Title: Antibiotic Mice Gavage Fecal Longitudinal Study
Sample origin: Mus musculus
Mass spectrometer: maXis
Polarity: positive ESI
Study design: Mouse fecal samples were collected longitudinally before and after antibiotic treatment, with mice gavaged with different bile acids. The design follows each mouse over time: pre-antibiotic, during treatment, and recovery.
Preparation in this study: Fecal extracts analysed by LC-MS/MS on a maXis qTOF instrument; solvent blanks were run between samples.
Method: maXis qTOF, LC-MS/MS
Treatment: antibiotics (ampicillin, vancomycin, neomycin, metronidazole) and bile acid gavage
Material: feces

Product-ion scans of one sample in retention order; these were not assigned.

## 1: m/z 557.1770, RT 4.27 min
97.0333 | 2.2
116.0711 | 4.7
137.0416 | 2.5
145.1006 | 2.9
146.0603 | 100.0
147.0644 | 8.6
147.1163 | 2.4
149.1364 | 2.8
159.0934 | 2.6
162.0556 | 24.3
163.0620 | 3.3
171.1192 | 3.8
173.1351 | 2.7
174.0554 | 23.3
190.0512 | 10.0
192.0637 | 8.2
199.1469 | 2.2
209.1417 | 2.6
222.0754 | 17.7
223.0797 | 2.5
337.2519 | 6.9
352.1589 | 2.2
462.2769 | 3.1
500.2304 | 2.4
536.2380 | 5.4
537.2306 | 4.3
554.2447 | 12.5
555.2534 | 3.5

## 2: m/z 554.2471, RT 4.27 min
106.0520 | 4.1
126.0218 | 8.1
136.0390 | 7.2
146.0290 | 7.4
146.0596 | 100.0
147.0606 | 4.5
157.0966 | 4.4
159.1152 | 5.1
162.0535 | 35.0
163.1107 | 5.7
174.0572 | 18.9
184.0732 | 4.1
187.1460 | 5.4
190.0491 | 20.9
192.0667 | 12.1
198.0331 | 4.3
201.1261 | 5.5
205.1906 | 4.2
213.1226 | 4.4
222.0759 | 13.4
227.1458 | 5.4
237.1656 | 5.4
246.0767 | 7.2
274.1221 | 4.5
337.2503 | 8.6
462.2770 | 17.2
536.2286 | 23.5
554.2429 | 31.1

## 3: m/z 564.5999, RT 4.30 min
110.0733 | 11.3
116.0682 | 10.5
136.0749 | 6.9
147.1102 | 7.9
157.1393 | 10.9
165.1335 | 7.0
166.0612 | 7.2
175.0362 | 13.5
177.0543 | 13.6
177.1149 | 6.5
190.0540 | 6.5
206.0836 | 7.7
207.0640 | 100.0
208.0693 | 20.2
213.1249 | 7.7
217.1320 | 6.7
229.1685 | 7.4
237.1257 | 45.1
260.1501 | 7.8
263.1357 | 14.4
264.1367 | 9.9
271.1669 | 18.2
272.1628 | 7.9
303.1584 | 10.9
333.1797 | 6.9
339.2566 | 8.2
464.2880 | 7.3
465.2810 | 7.5

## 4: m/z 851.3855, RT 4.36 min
137.0644 | 2.7
146.0571 | 4.4
147.0562 | 3.8
148.0417 | 2.7
164.0812 | 3.1
177.0536 | 100.0
178.0596 | 9.0
191.0710 | 3.1
207.0643 | 6.2
215.0896 | 2.9
218.1132 | 2.5
229.1523 | 3.2
235.1017 | 2.5
235.1428 | 27.1
248.1313 | 3.0
261.1206 | 3.7
263.1320 | 3.1
265.1546 | 58.3
266.1588 | 12.0
291.1282 | 10.6
336.1083 | 2.5
411.1917 | 32.9
412.1880 | 10.3
435.1741 | 4.0
441.1991 | 36.5
442.2044 | 13.8
463.1769 | 2.6
535.7621 | 2.7

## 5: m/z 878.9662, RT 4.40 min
127.0209 | 7.1
147.0900 | 5.0
162.0510 | 7.0
177.0559 | 28.1
207.0645 | 18.0
208.0608 | 10.3
209.0853 | 5.8
211.1468 | 5.0
213.1241 | 6.2
265.1599 | 18.8
266.1603 | 6.9
291.1334 | 21.5
336.1187 | 6.2
352.1008 | 8.2
360.2142 | 5.3
399.1379 | 6.2
432.2379 | 8.2
434.2049 | 5.5
441.2001 | 100.0
442.2022 | 26.0
462.2733 | 8.2
513.2024 | 5.6
571.5380 | 5.0
619.2576 | 5.8
761.4034 | 7.3
815.2880 | 5.0
857.3383 | 6.9
877.4141 | 5.9

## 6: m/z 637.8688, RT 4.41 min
171.1492 | 10.7
177.0538 | 8.0
185.1642 | 5.2
186.1233 | 6.2
199.1445 | 11.5
199.1786 | 43.9
200.1835 | 11.1
207.0652 | 9.0
213.1202 | 5.9
213.1586 | 8.0
227.1746 | 100.0
228.1774 | 11.8
229.1487 | 6.1
235.1446 | 6.4
263.1372 | 15.4
285.1591 | 6.2
312.2244 | 8.7
326.2420 | 48.4
327.2424 | 8.5
362.2042 | 5.9
376.2234 | 5.7
397.3241 | 5.5
425.3106 | 18.8
426.3116 | 6.2
489.3034 | 9.5
560.3740 | 6.6
588.3718 | 5.8
590.2985 | 5.8

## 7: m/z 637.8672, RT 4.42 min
86.0944 | 5.7
136.0762 | 6.7
171.1485 | 6.3
175.1190 | 4.4
185.1656 | 4.0
199.1443 | 14.4
199.1804 | 53.3
200.1821 | 5.3
213.1249 | 3.7
213.1590 | 6.9
227.1750 | 100.0
228.1789 | 16.9
263.1393 | 3.2
281.2207 | 4.3
312.2254 | 4.0
326.2431 | 57.5
327.2467 | 13.5
362.2082 | 5.8
390.2377 | 3.8
397.3150 | 5.5
425.3104 | 17.7
426.2174 | 2.9
426.3183 | 5.7
475.2905 | 3.0
489.3067 | 5.9
560.3851 | 4.2
588.3743 | 5.5
590.2997 | 3.5

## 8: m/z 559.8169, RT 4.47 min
86.0942 | 15.0
130.0547 | 31.4
147.0764 | 95.5
159.0870 | 16.4
171.1509 | 15.1
177.0557 | 13.7
199.1453 | 11.9
199.1788 | 84.6
227.1743 | 100.0
228.1790 | 13.3
230.1152 | 17.2
248.1239 | 74.0
256.1433 | 30.4
261.1284 | 11.8
263.1382 | 16.8
284.1393 | 38.1
299.1632 | 11.5
303.2082 | 16.1
326.2438 | 55.0
331.2012 | 22.4
367.1767 | 15.6
385.1892 | 30.8
425.3211 | 14.5
426.3098 | 13.2
475.2884 | 15.6
489.3036 | 14.0
513.2512 | 20.5
531.2530 | 39.3

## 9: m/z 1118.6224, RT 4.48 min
177.0542 | 2.6
207.0660 | 7.8
208.0659 | 4.7
245.1483 | 3.1
284.1406 | 3.1
352.1065 | 3.7
401.1255 | 2.5
412.2014 | 2.5
425.3125 | 9.5
468.3167 | 2.5
475.2898 | 2.5
489.3011 | 4.5
513.2535 | 2.8
531.2567 | 100.0
532.2605 | 34.5
533.2643 | 8.3
560.3873 | 3.8
561.3614 | 2.9
588.3799 | 7.3
589.3547 | 2.5
685.4343 | 2.8
694.3194 | 13.8
695.3228 | 4.4
696.3312 | 2.9
793.3900 | 9.5
871.5068 | 3.9
972.5463 | 4.1
1118.6250 | 40.4

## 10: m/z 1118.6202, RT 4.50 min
177.0574 | 3.7
204.0815 | 3.2
207.0644 | 4.6
208.0615 | 4.1
263.1411 | 4.2
280.0813 | 2.7
291.1353 | 2.8
316.0750 | 4.0
318.0923 | 3.5
326.2417 | 2.8
334.0944 | 3.4
336.1072 | 3.3
425.3104 | 6.7
475.2840 | 2.5
476.3040 | 3.1
531.2565 | 100.0
532.2627 | 22.4
533.2641 | 7.8
560.4003 | 3.0
588.3765 | 14.8
589.3867 | 5.9
694.3193 | 19.1
695.3102 | 6.6
793.3774 | 4.0
871.5033 | 4.8
972.5539 | 6.4
973.5583 | 3.2
1118.6279 | 57.1

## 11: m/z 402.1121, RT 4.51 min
83.0851 | 3.7
102.0569 | 4.2
109.1010 | 6.2
110.0718 | 5.2
113.0702 | 3.7
117.0690 | 4.8
119.0891 | 3.9
120.0824 | 6.8
126.0178 | 3.8
130.0672 | 4.2
133.1070 | 4.2
136.0731 | 8.6
137.0729 | 4.3
138.9815 | 4.2
147.0824 | 5.5
173.0964 | 3.7
182.0595 | 10.6
183.0679 | 4.0
194.0638 | 7.3
201.1277 | 5.1
228.0469 | 100.0
228.0972 | 3.8
229.0454 | 12.8
230.0466 | 5.5
239.1872 | 4.0
274.0548 | 5.0
285.1013 | 4.5
342.1677 | 4.0

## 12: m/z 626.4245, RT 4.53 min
116.0680 | 8.5
148.0124 | 9.3
149.0569 | 16.1
157.1344 | 9.1
177.0549 | 23.6
181.0526 | 8.4
181.1005 | 15.0
184.9717 | 8.3
185.1274 | 15.4
187.1461 | 14.0
193.0658 | 9.4
196.1433 | 9.3
198.1241 | 12.3
199.1797 | 17.4
207.0654 | 11.7
208.0600 | 11.9
209.0768 | 15.9
227.1733 | 20.2
228.1680 | 10.6
268.1778 | 8.8
298.2114 | 19.4
311.2183 | 9.3
333.9610 | 9.0
412.2889 | 8.9
541.0074 | 8.9
623.0328 | 100.0
624.0427 | 27.3
626.4244 | 23.0

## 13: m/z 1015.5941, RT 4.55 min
126.0254 | 7.7
148.0620 | 7.9
177.0691 | 7.6
189.1173 | 7.2
203.1048 | 10.5
207.0623 | 9.9
208.0592 | 16.9
240.0917 | 7.1
259.1151 | 8.1
316.0876 | 8.7
337.2550 | 17.7
462.2714 | 100.0
463.2718 | 35.8
464.2859 | 9.4
480.2761 | 53.4
481.2874 | 27.6
482.2857 | 6.8
498.2172 | 9.6
498.2896 | 86.4
499.2921 | 21.4
500.2867 | 23.1
501.2993 | 14.6
513.2472 | 6.9
516.2349 | 7.5
516.2958 | 51.1
517.2999 | 11.8
538.2825 | 7.0
540.2928 | 7.9

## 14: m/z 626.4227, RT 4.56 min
121.1108 | 3.3
166.0858 | 3.1
177.0560 | 4.3
207.0631 | 3.4
209.1325 | 4.3
212.0555 | 3.2
216.1368 | 5.9
217.0621 | 3.2
220.0759 | 3.2
251.1437 | 3.4
276.0991 | 3.4
291.9385 | 3.2
298.2149 | 3.9
330.9571 | 4.9
393.9676 | 4.0
415.9805 | 4.0
477.9946 | 4.4
478.9787 | 5.4
479.0122 | 3.4
479.9983 | 4.5
484.2347 | 5.9
540.0117 | 5.9
541.0099 | 14.0
541.9962 | 5.8
622.0467 | 6.7
623.0305 | 100.0
624.0380 | 28.4
626.4215 | 3.9

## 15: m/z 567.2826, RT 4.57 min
93.0713 | 6.1
116.0700 | 4.9
120.0814 | 9.5
147.0535 | 4.6
147.1139 | 4.9
149.1374 | 4.2
162.0559 | 14.8
165.0797 | 6.0
177.0552 | 6.7
184.0732 | 4.5
192.0651 | 8.4
193.0707 | 6.1
197.1066 | 16.2
207.0599 | 4.2
208.0634 | 12.8
209.0693 | 4.4
210.1137 | 4.3
213.1217 | 5.1
226.1100 | 4.4
229.1243 | 4.3
253.1991 | 5.3
259.1075 | 25.0
260.1103 | 4.5
261.1236 | 100.0
262.1263 | 14.1
263.1255 | 6.7
277.1510 | 5.7
516.1830 | 4.8

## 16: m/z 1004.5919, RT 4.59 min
87.1046 | 6.5
146.0576 | 8.3
173.0284 | 6.3
207.0682 | 17.1
209.0796 | 8.3
213.1646 | 6.0
229.1563 | 38.3
232.1438 | 7.7
261.1604 | 19.7
264.0995 | 9.5
295.2223 | 6.0
334.1004 | 8.4
337.2520 | 11.8
352.0989 | 8.7
374.2440 | 98.2
375.2462 | 31.6
462.2694 | 20.4
463.2721 | 12.2
464.2795 | 6.3
478.2185 | 8.1
480.2795 | 14.4
481.2761 | 7.5
489.2317 | 11.5
489.3073 | 100.0
490.3098 | 33.6
498.2885 | 14.8
498.3517 | 6.6
516.3061 | 14.3

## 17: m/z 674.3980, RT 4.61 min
143.1206 | 5.4
147.0435 | 8.1
147.1126 | 8.2
167.0690 | 5.4
185.1269 | 12.5
187.1442 | 100.0
188.1440 | 8.7
190.1537 | 5.7
191.0543 | 5.4
192.0650 | 8.0
201.1247 | 5.4
215.1387 | 73.4
244.1649 | 5.5
246.1834 | 6.4
263.1317 | 7.0
286.1797 | 33.7
287.1815 | 7.4
300.1516 | 7.3
305.1443 | 5.0
357.1321 | 5.6
359.2620 | 8.5
399.2622 | 10.8
417.3564 | 6.0
419.2446 | 5.2
443.3617 | 5.0
609.8055 | 5.8
671.3116 | 5.2
671.4528 | 6.8

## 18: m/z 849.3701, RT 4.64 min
145.0312 | 9.0
147.0198 | 5.1
147.0445 | 31.4
177.0542 | 100.0
178.0597 | 13.5
207.0643 | 5.8
218.1166 | 6.4
235.1117 | 4.9
235.1453 | 7.6
248.1267 | 6.8
265.1500 | 6.6
308.2213 | 11.9
309.2370 | 4.8
323.0897 | 33.9
324.0950 | 11.2
326.2270 | 11.0
411.1892 | 39.1
412.2035 | 5.0
439.1853 | 89.7
440.1888 | 25.9
481.2583 | 6.2
557.2292 | 13.2
558.2377 | 5.1
585.2193 | 36.7
586.2292 | 10.8
587.2365 | 13.2
615.2383 | 29.1
616.2438 | 11.2

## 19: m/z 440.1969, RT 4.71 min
117.0358 | 2.4
120.0787 | 2.9
145.0289 | 27.4
146.0291 | 2.3
147.0472 | 6.8
149.0609 | 3.8
152.0732 | 2.9
163.1082 | 4.1
175.1160 | 2.4
177.0549 | 100.0
178.0571 | 10.0
203.1060 | 3.4
204.0994 | 2.8
241.1133 | 2.4
244.0599 | 3.3
248.1294 | 4.3
265.1493 | 9.8
266.1556 | 3.2
283.1657 | 3.4
291.0692 | 2.4
291.1403 | 3.0
293.1991 | 2.7
296.1968 | 4.4
319.1922 | 10.7
320.1920 | 7.2
357.2901 | 2.5
422.1659 | 4.9
437.2489 | 3.9

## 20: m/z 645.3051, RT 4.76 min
147.0424 | 12.3
167.0743 | 7.5
172.1441 | 9.3
177.0553 | 100.0
178.0573 | 7.2
181.0505 | 17.3
191.0703 | 19.7
204.1022 | 13.8
234.1122 | 54.9
235.1181 | 13.1
243.1349 | 10.9
263.1340 | 9.4
275.1778 | 9.6
305.1882 | 25.1
306.1908 | 9.2
312.1938 | 8.1
322.2126 | 27.5
323.2094 | 7.0
356.2166 | 10.4
413.3062 | 10.7
450.2342 | 11.9
468.2491 | 38.1
469.2472 | 7.4
480.2589 | 22.5
498.2552 | 57.3
499.2649 | 24.6
500.2567 | 8.1
571.3218 | 7.8

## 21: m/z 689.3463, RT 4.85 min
126.0211 | 11.1
146.0605 | 35.2
147.1132 | 16.1
174.0314 | 7.5
174.0569 | 29.7
175.0611 | 7.3
177.1284 | 9.9
184.0727 | 12.8
185.0762 | 6.6
192.0661 | 100.0
193.0695 | 21.3
194.0778 | 8.1
227.1669 | 6.8
244.1328 | 8.1
247.1125 | 7.9
263.1371 | 9.3
337.2494 | 7.9
338.2569 | 6.8
345.1445 | 6.6
355.2597 | 15.7
356.2143 | 7.0
362.2393 | 8.1
400.2513 | 18.2
462.2639 | 12.9
463.2769 | 8.0
480.2980 | 11.5
513.3101 | 7.2
622.0107 | 8.0

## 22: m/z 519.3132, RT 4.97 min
86.0966 | 7.1
110.1092 | 7.9
132.0744 | 7.9
137.0425 | 7.9
137.0565 | 10.7
137.0954 | 10.0
137.1306 | 7.1
148.0060 | 22.7
149.1303 | 10.3
174.0885 | 10.0
184.1363 | 9.3
188.0674 | 9.4
195.0924 | 10.5
196.1364 | 7.7
197.1246 | 8.1
204.0409 | 7.4
208.0748 | 13.9
234.0965 | 7.1
261.1323 | 8.9
269.1896 | 7.2
311.1898 | 7.1
355.2648 | 7.6
447.2909 | 92.9
448.2892 | 38.9
464.2854 | 9.9
481.2080 | 7.1
486.2607 | 9.4
519.3158 | 100.0

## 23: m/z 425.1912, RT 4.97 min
109.0972 | 8.4
120.0826 | 10.8
122.0561 | 6.9
129.1090 | 11.9
137.0592 | 11.6
145.0268 | 50.1
147.0423 | 82.2
149.1313 | 9.8
177.0122 | 9.2
177.0552 | 100.0
178.0582 | 18.5
187.1494 | 9.4
213.1275 | 9.4
225.1631 | 10.3
266.2091 | 8.1
277.1391 | 10.6
296.1533 | 7.7
307.0946 | 21.9
308.0686 | 19.7
309.1324 | 7.4
325.1070 | 15.9
326.1074 | 7.8
351.0887 | 11.5
352.0908 | 7.4
355.2712 | 11.3
422.1627 | 11.8
423.2321 | 11.6
423.2862 | 7.1

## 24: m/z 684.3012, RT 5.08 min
126.0203 | 17.1
135.1147 | 13.0
139.1073 | 8.1
151.0751 | 100.0
173.1274 | 6.7
175.0708 | 14.6
175.1139 | 9.0
177.0491 | 9.2
181.0453 | 7.9
191.1069 | 36.8
205.1208 | 23.7
208.0620 | 7.9
217.0882 | 8.9
222.0794 | 8.8
233.1861 | 6.9
234.0792 | 15.9
290.1411 | 17.1
291.0846 | 7.3
302.1414 | 11.2
311.1905 | 7.7
327.1104 | 9.4
358.2057 | 26.1
359.2079 | 8.7
370.2068 | 7.4
383.2608 | 10.8
430.1719 | 6.9
508.2660 | 38.7
510.2720 | 6.9

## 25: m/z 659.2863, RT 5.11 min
91.0551 | 6.1
120.0823 | 6.1
137.0989 | 5.4
165.0908 | 34.1
177.0548 | 100.0
178.0556 | 27.4
179.0543 | 5.6
179.1035 | 5.8
193.9089 | 6.0
207.0697 | 8.6
213.1280 | 6.8
217.0338 | 5.4
228.1021 | 5.8
265.1564 | 7.5
291.1335 | 8.2
299.1565 | 5.4
329.2320 | 5.9
330.1575 | 7.0
351.0695 | 6.6
370.1754 | 6.5
414.3269 | 5.5
427.3529 | 10.5
428.3615 | 14.7
439.1794 | 15.7
483.3058 | 7.2
527.2499 | 5.8
587.2275 | 5.8
657.4123 | 5.7

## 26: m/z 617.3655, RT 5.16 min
136.0735 | 17.1
145.0259 | 18.7
146.0309 | 10.0
147.1214 | 10.5
149.0632 | 12.0
151.0731 | 16.2
165.0893 | 44.6
167.0699 | 10.9
177.0554 | 36.5
178.0575 | 33.8
217.0861 | 16.2
229.1513 | 17.2
246.1101 | 100.0
247.1158 | 20.1
252.1532 | 10.1
328.2003 | 11.6
341.1779 | 11.2
342.1997 | 13.3
356.1861 | 15.8
359.1960 | 20.4
369.1810 | 17.6
378.0933 | 10.0
387.1919 | 15.5
438.1753 | 14.6
439.1764 | 12.0
465.2861 | 9.8
477.9962 | 14.2
540.0052 | 10.3

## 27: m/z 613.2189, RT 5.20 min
95.0498 | 2.5
109.0658 | 2.7
119.0773 | 3.0
123.1179 | 2.6
129.0398 | 3.2
134.0361 | 5.3
145.0276 | 26.4
148.0047 | 2.7
177.0549 | 100.0
178.0560 | 5.4
186.0736 | 2.9
213.1661 | 3.2
246.1108 | 4.7
253.2030 | 2.6
263.1431 | 3.3
289.0506 | 2.6
341.1904 | 3.5
354.2568 | 6.6
359.1948 | 2.9
366.1008 | 3.8
369.1852 | 6.4
378.0992 | 3.2
398.3222 | 3.0
420.1524 | 5.5
437.1727 | 16.1
438.1710 | 5.3
475.2747 | 2.9
604.2775 | 2.7

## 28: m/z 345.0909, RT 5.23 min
81.0588 | 4.6
103.0544 | 4.8
106.0275 | 4.9
116.0734 | 5.1
122.0953 | 4.6
126.9690 | 4.0
145.0301 | 5.1
148.0004 | 4.2
165.0889 | 4.9
173.0139 | 4.0
182.0573 | 15.2
183.0781 | 4.6
184.0771 | 4.8
194.0546 | 5.0
228.0487 | 100.0
228.1669 | 6.2
229.0515 | 15.1
253.1032 | 4.1
295.0969 | 4.0
301.1575 | 5.2

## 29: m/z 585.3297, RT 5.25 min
86.0951 | 7.2
110.0688 | 13.2
112.0915 | 6.1
116.0685 | 9.7
122.0675 | 5.2
125.9947 | 7.2
127.0870 | 6.2
151.0407 | 5.4
213.1621 | 5.7
215.1751 | 5.2
216.0633 | 8.1
216.1030 | 100.0
217.1042 | 30.8
218.1420 | 6.0
229.1540 | 10.1
242.0802 | 5.9
249.1620 | 5.7
256.1064 | 7.9
257.1606 | 7.1
284.1601 | 6.8
293.1825 | 11.9
329.1852 | 42.0
330.1915 | 14.3
357.1810 | 23.4
392.2558 | 5.8
558.0172 | 6.9
583.2940 | 8.2
583.3563 | 5.9

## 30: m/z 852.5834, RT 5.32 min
229.1554 | 4.4
344.2607 | 4.3
361.2845 | 61.4
362.2877 | 12.6
365.3146 | 7.7
379.2944 | 100.0
380.2964 | 24.5

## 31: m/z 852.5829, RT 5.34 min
229.1464 | 2.8
246.1477 | 2.2
290.2103 | 2.1
344.2561 | 3.1
359.2320 | 4.4
361.2866 | 50.7
362.2891 | 10.2
363.2851 | 3.6
365.3192 | 3.5
379.2216 | 3.2
379.2965 | 100.0
380.3003 | 20.8
381.2996 | 4.0

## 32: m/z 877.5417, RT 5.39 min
60.9490 | 7.1
121.0829 | 4.9
129.1018 | 7.4
177.0556 | 32.0
178.0592 | 11.9
187.1028 | 5.0
221.0506 | 5.7
242.1238 | 5.3
289.2163 | 6.4
321.1116 | 5.3
323.2175 | 5.3
325.1092 | 5.8
325.1395 | 5.2
345.2145 | 5.3
351.1136 | 4.9
361.2809 | 34.5
362.2833 | 20.8
368.2114 | 5.6
377.3266 | 5.2
379.2942 | 100.0
380.3048 | 9.2
381.3062 | 15.9
383.3093 | 5.4
411.1897 | 5.8
446.2458 | 5.0
574.3547 | 4.9
636.3881 | 5.0
786.4991 | 5.7

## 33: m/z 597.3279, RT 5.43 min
116.0706 | 6.0
120.0814 | 4.8
147.0514 | 3.9
181.0900 | 3.8
197.0816 | 4.6
202.1165 | 3.9
210.0929 | 76.4
211.0934 | 6.9
228.1004 | 19.2
229.1022 | 5.4
229.1561 | 6.1
230.1135 | 4.4
232.1751 | 5.0
238.0863 | 100.0
239.0901 | 18.2
256.0956 | 25.3
257.0962 | 6.3
259.1700 | 4.4
287.0920 | 4.2
295.1812 | 3.8
299.1347 | 4.1
303.1735 | 4.4
323.1779 | 36.4
324.1776 | 6.3
333.1628 | 4.5
339.1638 | 3.4
351.1661 | 9.6
369.1826 | 4.6

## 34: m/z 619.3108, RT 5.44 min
116.0737 | 5.3
165.0729 | 5.5
177.0522 | 10.9
267.9406 | 5.4
269.9417 | 4.9
289.9457 | 7.6
290.9304 | 7.2
331.9579 | 6.8
351.9569 | 11.8
353.9556 | 5.7
393.9695 | 12.5
395.9645 | 5.1
409.1748 | 6.3
413.9802 | 12.7
415.9689 | 13.6
442.3495 | 18.1
455.9861 | 17.4
457.9867 | 8.4
475.9939 | 19.2
476.2512 | 9.6
477.9868 | 32.9
504.2492 | 5.4
522.2520 | 14.6
540.0038 | 100.0
541.0051 | 7.9
557.9648 | 5.3
558.0206 | 18.1
619.3116 | 49.8

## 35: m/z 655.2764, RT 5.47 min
120.0820 | 2.1
123.1146 | 2.2
131.0801 | 2.2
132.1043 | 2.0
151.0711 | 2.5
159.1137 | 2.3
163.0786 | 2.1
165.0881 | 10.9
166.1019 | 2.6
178.0583 | 2.2
197.0812 | 2.6
210.0941 | 2.1
221.1546 | 2.1
229.1545 | 3.4
240.1792 | 2.0
285.0751 | 2.6
293.2030 | 2.3
338.2121 | 2.3
350.2407 | 2.2
365.2379 | 2.9
401.2230 | 2.2
409.3467 | 3.3
461.2626 | 3.7
479.2887 | 2.1
488.2241 | 2.3
606.3188 | 2.1
619.4174 | 2.3
655.2776 | 100.0

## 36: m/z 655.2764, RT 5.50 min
87.0971 | 3.0
111.1184 | 3.9
120.0847 | 4.3
121.0648 | 3.0
123.0770 | 3.2
152.0807 | 3.1
165.0852 | 5.4
177.0586 | 3.3
183.1528 | 3.2
187.1058 | 5.8
187.1361 | 3.1
191.1420 | 4.2
197.1120 | 3.3
234.2349 | 3.1
247.0623 | 3.8
263.1123 | 4.1
263.1378 | 3.1
326.1765 | 3.4
337.2681 | 3.5
362.0671 | 3.1
379.2745 | 3.8
461.2716 | 3.9
479.2704 | 7.2
480.2827 | 4.1
581.2510 | 3.1
597.2670 | 3.2
653.3169 | 6.2
655.2766 | 100.0

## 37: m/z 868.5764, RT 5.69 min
86.0777 | 5.0
128.0691 | 4.1
164.0497 | 5.3
179.1260 | 4.1
220.1673 | 4.7
292.2332 | 5.5
322.1891 | 4.4
348.1897 | 5.0
360.2408 | 4.3
361.2830 | 8.6
363.2986 | 61.2
364.3071 | 5.2
367.3277 | 9.6
371.1769 | 4.5
378.2853 | 4.7
381.3103 | 100.0
382.3174 | 24.6
385.3450 | 11.7
409.2656 | 5.4
501.1941 | 4.2
505.1321 | 4.7
510.2670 | 15.4
511.2602 | 6.1
580.3105 | 4.7
617.2932 | 4.2

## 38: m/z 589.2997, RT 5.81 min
120.0848 | 8.9
136.0798 | 7.7
148.0708 | 6.5
158.0951 | 6.4
173.1293 | 8.3
175.1130 | 10.9
177.1302 | 8.2
183.1204 | 5.8
184.1300 | 6.3
199.1069 | 7.2
235.1561 | 5.6
239.1517 | 6.5
263.1411 | 6.6
263.1935 | 6.2
299.1533 | 7.5
333.1519 | 6.9
337.2330 | 7.0
360.1757 | 7.9
361.1879 | 6.6
379.1646 | 28.2
399.3264 | 7.6
420.2871 | 9.6
446.1376 | 6.1
446.2356 | 23.0
447.2350 | 9.7
492.2530 | 21.5
493.2464 | 9.1
589.3001 | 100.0

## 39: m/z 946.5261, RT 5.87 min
116.0717 | 16.6
229.1536 | 75.0
263.1404 | 100.0
264.1452 | 17.5
287.1783 | 22.4
315.1685 | 57.0
384.2233 | 23.0
412.2213 | 45.2
428.2492 | 44.4
438.2351 | 17.0
456.2491 | 15.5
462.2387 | 87.6
463.2406 | 35.3
525.3121 | 53.2
541.3322 | 27.8
542.3430 | 25.0
569.3386 | 67.1
570.3330 | 29.6
577.2995 | 70.8
578.3023 | 22.1
603.3163 | 20.0
640.3663 | 19.5
684.3984 | 15.8
716.4095 | 47.9
717.4084 | 26.5
718.3971 | 19.2
831.4675 | 29.2
832.4575 | 26.5

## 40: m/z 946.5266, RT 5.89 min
116.0693 | 18.2
229.1542 | 51.7
263.1383 | 100.0
264.1396 | 19.7
299.1360 | 18.6
315.1681 | 52.0
316.1695 | 15.6
412.2183 | 40.0
413.2224 | 14.5
428.2528 | 49.8
438.2368 | 14.7
456.2506 | 15.1
462.2366 | 72.2
497.3163 | 18.6
525.3055 | 41.9
526.3113 | 22.0
541.3378 | 39.7
569.3337 | 42.9
570.3292 | 18.3
577.2994 | 60.0
578.3043 | 25.6
603.3232 | 20.9
672.3822 | 14.5
716.4004 | 36.4
717.4081 | 18.3
718.3821 | 18.1
831.4623 | 30.6
832.4730 | 17.7

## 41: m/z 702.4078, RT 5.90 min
116.0697 | 3.2
151.0751 | 2.4
173.1325 | 2.0
227.1791 | 3.1
229.1530 | 9.0
287.1758 | 12.4
288.1845 | 2.1
309.1223 | 3.5
333.1808 | 100.0
334.1813 | 15.2
335.1906 | 3.7
360.1941 | 2.3
361.1859 | 2.1
402.2355 | 2.7
409.2718 | 2.9
428.2545 | 4.5
446.2626 | 3.4
474.2679 | 6.9
587.2576 | 2.0
587.3543 | 3.9
588.3430 | 2.1

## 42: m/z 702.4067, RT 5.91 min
86.0962 | 2.5
116.0716 | 3.4
158.1157 | 2.4
229.1558 | 7.1
287.1776 | 11.7
288.1788 | 2.3
315.1673 | 2.1
333.1801 | 100.0
334.1826 | 20.9
335.1916 | 2.7
343.1695 | 2.0
361.1748 | 2.4
402.2385 | 2.2
446.2692 | 3.4
474.2568 | 8.9
587.3425 | 3.2

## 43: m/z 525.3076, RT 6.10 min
109.1109 | 4.6
117.0773 | 2.6
123.1056 | 3.2
124.0869 | 2.6
126.0205 | 5.4
131.0886 | 2.6
151.0739 | 2.8
157.0965 | 2.6
158.1088 | 3.0
161.1336 | 4.9
169.0975 | 2.9
175.1227 | 3.4
177.0322 | 2.7
184.0750 | 100.0
185.0805 | 18.5
199.0694 | 3.4
235.0961 | 4.0
244.1217 | 3.2
269.1669 | 28.5
270.1487 | 3.0
270.1700 | 3.6
297.1595 | 12.5
298.1663 | 3.4
299.1377 | 3.7
346.1223 | 3.0
361.0623 | 2.6
443.2091 | 3.3
523.3279 | 3.1

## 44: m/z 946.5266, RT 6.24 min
116.0713 | 17.0
229.1552 | 45.9
263.1389 | 100.0
264.1400 | 18.4
315.1707 | 45.9
384.2260 | 16.4
412.2236 | 64.5
428.2544 | 39.1
438.2409 | 22.4
456.2454 | 26.9
462.2380 | 90.3
463.2391 | 29.2
497.3109 | 22.2
525.3056 | 70.4
526.3103 | 15.3
541.3386 | 42.2
569.3307 | 71.2
570.3368 | 24.4
577.3019 | 75.7
578.3019 | 27.7
603.3179 | 27.2
640.3705 | 20.3
716.3996 | 67.1
717.4051 | 32.4
718.3900 | 23.1
831.4622 | 53.3
832.4648 | 28.0
946.5181 | 17.1

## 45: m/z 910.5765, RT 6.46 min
104.1069 | 19.1
184.0770 | 2.7
483.2521 | 22.0
484.2616 | 3.8
520.3474 | 5.4
542.2325 | 2.3
542.3226 | 100.0
543.3247 | 29.5
544.3332 | 5.0

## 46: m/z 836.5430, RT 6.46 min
104.1071 | 32.0
105.1109 | 2.9
146.9857 | 2.4
483.1526 | 2.1
483.2482 | 32.9
484.2485 | 6.5
520.3321 | 6.9
542.3220 | 100.0
543.2500 | 2.7
543.3265 | 20.5
544.3246 | 4.3

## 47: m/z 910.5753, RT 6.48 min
91.0585 | 3.0
104.1073 | 12.8
121.0656 | 2.9
184.0930 | 3.5
185.1644 | 3.6
244.1345 | 6.5
294.2213 | 3.7
302.1585 | 4.9
306.2846 | 4.7
308.2586 | 3.0
423.3371 | 2.8
483.2499 | 12.5
484.2507 | 4.5
520.2886 | 3.6
520.3354 | 3.3
521.3612 | 3.4
542.3199 | 100.0
543.1243 | 3.3
543.2696 | 3.3
543.3274 | 24.5
545.3484 | 3.2
847.2051 | 3.0

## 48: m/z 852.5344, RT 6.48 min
84.0811 | 4.9
101.0689 | 3.4
104.0768 | 3.5
104.1054 | 17.6
173.0210 | 3.4
184.0724 | 7.9
189.0832 | 3.4
215.1483 | 4.3
223.1030 | 3.8
245.0519 | 3.7
263.1652 | 3.3
277.2148 | 4.9
283.2028 | 3.4
291.1994 | 3.4
306.2805 | 3.3
314.2778 | 3.6
353.2718 | 5.4
391.2560 | 4.0
423.0869 | 3.4
471.2772 | 3.6
483.2457 | 25.2
484.2443 | 9.3
485.2388 | 4.1
501.2885 | 5.5
520.3406 | 15.2
542.3194 | 100.0
543.3267 | 46.2
544.3262 | 3.9

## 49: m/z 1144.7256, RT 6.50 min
104.1063 | 5.7
105.1077 | 4.2
184.0735 | 3.1
502.3450 | 3.2
505.2675 | 2.4
520.3394 | 100.0
521.3383 | 16.9
522.3250 | 3.5
526.1987 | 2.1
542.3233 | 10.5
543.3228 | 2.1

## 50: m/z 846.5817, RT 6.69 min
104.1062 | 25.4
120.0765 | 2.0
184.0758 | 2.7
459.1987 | 3.0
459.2470 | 30.6
460.2229 | 3.1
460.2606 | 3.9
489.2655 | 2.0
496.3352 | 3.3
518.2313 | 2.3
518.3245 | 100.0
519.2821 | 4.3
519.3286 | 29.0
520.3292 | 2.6

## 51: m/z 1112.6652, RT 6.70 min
184.0725 | 8.3
496.3387 | 100.0
497.3453 | 30.3
498.3503 | 3.5
518.3258 | 16.5
519.3250 | 5.7
